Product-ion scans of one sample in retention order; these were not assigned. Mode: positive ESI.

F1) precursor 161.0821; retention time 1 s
strong (>30%): 64.033 68.050 93.045 120.056 121.064 161.082
medium (5-30%): 95.061 96.045 119.060 134.071

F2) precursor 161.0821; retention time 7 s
strong (>30%): 68.050 93.045 120.056 161.082
medium (5-30%): 54.034 95.061 96.045 119.061 121.064 134.072

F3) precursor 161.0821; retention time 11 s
strong (>30%): 68.050 93.045 120.056 121.064 161.082
medium (5-30%): 79.030 95.061 96.045 119.060 134.072

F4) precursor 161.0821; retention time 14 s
strong (>30%): 68.050 93.045 120.056 161.082
medium (5-30%): 79.029 95.061 96.045 119.060 121.064 134.071

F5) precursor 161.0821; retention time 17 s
strong (>30%): 68.050 93.045 120.056 161.082
medium (5-30%): 54.035 95.061 96.045 119.061 121.064 134.071

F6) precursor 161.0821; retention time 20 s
strong (>30%): 68.050 93.045 120.056 161.082
medium (5-30%): 79.030 95.061 96.045 119.060 121.064 134.071

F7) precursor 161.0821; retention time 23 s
strong (>30%): 68.050 93.045 120.056 161.082
medium (5-30%): 54.035 95.061 96.045 119.061 121.064 134.071

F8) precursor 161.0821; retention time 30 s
strong (>30%): 68.050 93.045 120.056 161.082
medium (5-30%): 79.030 95.061 96.045 119.061 121.064 134.071

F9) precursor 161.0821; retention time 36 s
strong (>30%): 68.050 93.045 120.056 121.064 161.082
medium (5-30%): 54.034 79.029 96.045 119.060 134.071

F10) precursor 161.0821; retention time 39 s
strong (>30%): 68.050 93.045 120.056 161.082
medium (5-30%): 64.898 95.061 96.045 119.060 121.064 134.071

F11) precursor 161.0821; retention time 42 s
strong (>30%): 68.050 93.045 120.056 161.082
medium (5-30%): 95.061 96.045 107.061 119.061 121.063 134.071

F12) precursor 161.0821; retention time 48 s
strong (>30%): 68.050 93.045 120.056 161.082
medium (5-30%): 79.030 95.061 96.045 119.060 121.064 134.071

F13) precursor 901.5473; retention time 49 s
strong (>30%): 545.219
medium (5-30%): 499.213 517.224 518.229 527.209 529.224 546.222 555.203 573.214 605.239

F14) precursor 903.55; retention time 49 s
strong (>30%): 545.219 546.222 547.225
medium (5-30%): 499.212 500.217 517.223 518.227 529.223 530.227 574.216

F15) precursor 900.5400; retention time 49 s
strong (>30%): 545.218
medium (5-30%): 499.213 517.224 527.208 529.224 535.235 555.202 561.212 573.213 605.239

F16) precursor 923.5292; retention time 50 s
strong (>30%): 551.205
medium (5-30%): 552.209 569.211 595.195 601.240 645.232
weak (<5%): 585.208 586.219 596.194 627.215

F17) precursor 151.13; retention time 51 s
strong (>30%): 61.011 120.941
medium (5-30%): 72.938 90.948 102.930 105.917 109.015 135.928 138.951 146.982

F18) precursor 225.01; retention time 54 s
strong (>30%): 62.019 165.007
medium (5-30%): 55.935 61.011 71.930 72.938 90.948 137.012 146.996 183.017

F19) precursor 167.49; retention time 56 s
strong (>30%): 79.022 134.920 152.930 157.011
medium (5-30%): 61.011 62.991 78.014 90.948 116.909 150.951

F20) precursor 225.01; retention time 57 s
strong (>30%): 62.019 165.007
medium (5-30%): 61.011 71.930 72.938 90.948 137.012 146.996 155.022 183.017

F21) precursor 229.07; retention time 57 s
strong (>30%): 61.011 150.951 168.961
medium (5-30%): 180.943 229.068
weak (<5%): 120.940 138.951 167.003 178.813 216.928

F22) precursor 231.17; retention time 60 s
strong (>30%): 114.091
medium (5-30%): 85.980 131.118 213.160 214.144
weak (<5%): 55.055 83.050 101.060 115.095

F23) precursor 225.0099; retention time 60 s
strong (>30%): 62.019 165.007
medium (5-30%): 55.935 61.011 71.930 118.925 137.012 146.996 155.022 183.017

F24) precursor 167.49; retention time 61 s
strong (>30%): 79.022 134.920 157.011
medium (5-30%): 61.011 62.991 78.014 90.948 116.909 150.951 152.930

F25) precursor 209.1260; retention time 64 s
strong (>30%): 81.070 177.018 203.938 209.126
medium (5-30%): 145.068 150.031 181.049 185.928 185.964 194.021

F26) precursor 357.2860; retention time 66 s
strong (>30%): 114.091 227.175 244.202 340.259 357.286
medium (5-30%): 96.081 131.118 209.165 322.249 339.275

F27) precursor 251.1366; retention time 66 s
strong (>30%): 233.126 251.137
medium (5-30%): 61.011 74.061 150.951 168.961 191.033 205.049 233.043
weak (<5%): 140.058

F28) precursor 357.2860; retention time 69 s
strong (>30%): 114.091 227.175 244.202 340.259 357.286
medium (5-30%): 96.081 131.118 209.165 322.248 339.276

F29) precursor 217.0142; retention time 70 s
strong (>30%): 157.011
medium (5-30%): 61.012 105.071 161.060 171.045 188.044 189.055 199.038 202.026 217.015

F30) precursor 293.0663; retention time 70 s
strong (>30%): 85.029 159.044 187.039 193.050 215.034 219.066 221.045 247.061 263.056 275.055

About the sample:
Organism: Euphorbiaceae
MS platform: Q-Exactive Plus
Preparation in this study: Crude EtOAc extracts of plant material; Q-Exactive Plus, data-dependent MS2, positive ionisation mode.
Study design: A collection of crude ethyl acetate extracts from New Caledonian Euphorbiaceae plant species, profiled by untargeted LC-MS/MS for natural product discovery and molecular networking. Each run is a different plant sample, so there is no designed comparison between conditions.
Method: Q-Exactive Plus, ddMS2, positive mode
Material: plant crude extract
Extract: ethyl acetate
Setting: New Caledonia
Study: New Caledonian Euphorbiaceae part1
Repository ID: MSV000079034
